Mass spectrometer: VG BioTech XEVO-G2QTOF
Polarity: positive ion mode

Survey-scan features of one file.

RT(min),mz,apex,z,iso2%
3.23,495.218,7.9e2,-,-
3.23,229.149,4.7e2,-,-
3.23,158.956,5.3e2,-,-
3.23,475.176,6.5e2,-,-
3.23,339.106,5.6e2,-,-
3.24,440.145,7.9e2,1,-
3.24,387.204,7.9e2,1,-
3.24,393.055,5.4e2,-,-
3.24,871.228,4.7e2,1,-
3.24,422.133,4.1e2,-,-
3.24,446.180,4.2e2,-,-
3.24,578.263,7.9e2,-,-
3.24,531.148,6.5e2,-,-
3.24,595.252,8.4e2,-,-
3.24,441.108,6.2e2,-,-
3.25,227.128,4.8e2,-,-
3.25,475.186,4.6e2,-,-
3.25,287.104,5.6e2,-,-
3.25,180.101,4.6e2,-,-
3.25,375.147,4.1e2,-,-
3.25,608.236,5.6e2,-,-
3.25,446.173,4.4e2,-,-
3.25,209.113,7.1e2,-,-
3.25,314.140,6.5e2,1,-
3.25,287.106,4.7e2,-,-
3.26,495.722,5.6e2,-,-
3.26,353.081,4.5e2,-,-
3.26,517.139,4.3e2,-,-
3.26,456.073,6.2e2,-,-
3.26,457.079,5.5e2,-,-
3.26,356.107,5.6e2,-,-
3.26,210.149,5.2e2,-,-
3.27,259.079,4.9e2,-,-
3.27,709.204,5.9e2,-,-
3.27,209.154,4.7e2,-,-
3.27,307.013,4.8e2,-,-
3.27,354.092,4.4e2,-,-
3.28,594.203,4.8e2,-,-
3.28,205.085,4.1e2,-,-
3.28,495.214,5.1e2,-,-
